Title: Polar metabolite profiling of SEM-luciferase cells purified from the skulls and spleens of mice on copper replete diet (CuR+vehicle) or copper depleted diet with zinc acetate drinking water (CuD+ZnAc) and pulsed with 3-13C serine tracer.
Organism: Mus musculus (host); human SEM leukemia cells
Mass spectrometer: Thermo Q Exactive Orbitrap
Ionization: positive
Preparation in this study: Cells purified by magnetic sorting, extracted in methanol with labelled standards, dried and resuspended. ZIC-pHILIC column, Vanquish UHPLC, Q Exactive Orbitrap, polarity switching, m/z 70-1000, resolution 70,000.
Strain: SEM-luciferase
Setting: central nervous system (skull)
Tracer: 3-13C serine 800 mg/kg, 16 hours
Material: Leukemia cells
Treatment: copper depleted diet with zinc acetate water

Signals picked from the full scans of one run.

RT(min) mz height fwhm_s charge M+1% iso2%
5.33 162.075 8.9e4 16 - - -
5.33 193.001 8.4e4 15 - - -
5.35 143.081 7.5e5 35 - - -
5.35 211.178 1.5e5 49 - - -
5.35 320.064 1.3e5 31 - - -
5.35 131.156 1.1e5 10 - - -
5.35 751.378 1.1e5 31 - - -
5.35 198.087 9.2e4 45 - - -
5.35 118.090 8.7e4 6 - - -
5.35 103.052 8.7e4 16 - - -
5.35 196.060 7.9e4 15 - - -
5.35 334.099 7.5e4 9 - - -
5.37 119.081 4.8e5 37 - - -
5.37 72.044 4.6e5 45 - - -
5.37 90.055 4.2e5 39 - - -
5.37 708.453 2.8e5 143 - - -
5.37 112.050 1.7e5 67 - - -
5.37 159.076 1.6e5 25 - - -
5.37 134.081 1.2e5 20 - - -
5.37 213.097 8.7e4 7 - - -
5.39 74.060 3.4e5 51 - - -
5.39 141.065 2.6e5 22 - - -
5.39 158.117 1.9e5 34 - - -
5.39 189.086 1.2e5 16 - - -
5.39 230.170 9.7e4 20 - - -
5.39 183.076 9.3e4 28 - - -
5.39 165.113 9.1e4 8 - - -
5.39 140.034 9.0e4 34 - - -
5.39 408.346 8.8e4 7 - - -
5.39 548.194 8.0e4 12 - - -
5.41 119.085 1.4e5 39 - - -
5.41 275.066 1.2e5 49 - - -
5.41 135.080 9.8e4 16 - - -
5.41 210.183 9.2e4 6 - - -
5.41 146.081 8.1e4 22 - - -
5.43 262.084 9.1e4 45 - - -
5.45 198.112 8.8e4 23 - - -
5.45 127.050 7.1e4 10 - - -
5.47 276.062 5.8e5 10 - - -
5.47 210.059 2.6e5 25 - - -
5.47 102.051 1.5e5 29 - - -
5.47 120.060 1.2e5 12 - - -
5.47 537.158 7.6e4 15 - - -
5.47 324.276 7.2e4 10 - - -
5.47 813.652 6.5e4 8 - - -
5.47 213.085 6.2e4 8 - - -
5.49 227.172 8.2e4 8 - - -
5.49 88.021 7.4e4 16 - - -
5.49 273.025 7.4e4 15 - - -
5.49 384.291 6.6e4 20 - - -
5.51 148.096 6.5e5 24 - - -
5.51 408.091 1.4e5 25 - - -
5.51 142.086 9.4e4 16 - - -
5.51 433.306 8.4e4 20 - - -
5.51 233.061 8.4e4 17 - - -
5.51 214.089 7.5e4 16 - - -
5.51 271.087 6.8e4 7 - - -
5.51 172.060 6.3e4 7 - - -
5.53 104.070 3.5e5 28 - - -
5.53 172.115 6.3e4 17 - - -
5.55 222.146 7.4e4 29 - - -
5.55 164.091 6.8e4 10 - - -
5.60 168.011 8.3e4 9 - - -
5.62 294.072 7.6e5 8 - - -
5.62 130.086 7.4e5 19 - - -
5.62 388.029 6.7e5 9 - - -
5.62 428.059 5.8e5 16 - - -
5.62 275.079 5.6e5 8 - - -
5.62 366.048 4.0e5 8 - - -
5.62 348.040 3.9e5 17 - - -
5.62 240.046 2.8e5 8 - - -
5.62 258.053 2.6e5 21 - - -
5.62 444.018 2.5e5 16 - - -
5.62 384.058 2.4e5 10 - - -
5.62 293.088 2.2e5 20 - - -
5.62 215.064 1.8e5 27 - - -
5.62 427.062 1.6e5 6 - - -
5.62 146.044 1.4e5 32 - - -
5.62 426.011 1.3e5 9 - - -
5.62 128.034 1.2e5 43 - - -
5.62 116.143 1.1e5 34 - - -
5.62 171.076 9.2e4 27 - - -
5.62 166.097 9.1e4 13 - - -
5.62 456.891 8.0e4 7 - - -
5.62 164.106 7.3e4 8 - - -
5.62 118.090 6.7e4 10 - - -
5.64 182.190 4.5e5 51 - - -
5.64 219.094 1.4e5 65 - - -
5.64 152.056 8.6e4 17 - - -
5.64 256.221 8.3e4 25 - - -
5.64 256.257 7.6e4 24 - - -
5.64 164.066 7.2e4 9 - - -
5.64 280.181 7.0e4 14 - - -
5.66 185.164 2.9e5 20 - - -
5.66 134.117 2.3e5 21 - - -
5.66 356.151 7.3e4 14 - - -
5.66 216.084 6.6e4 10 - - -
5.68 378.150 8.6e4 8 - - -
5.68 356.263 7.4e4 12 - - -
5.70 119.016 1.5e5 35 - - -
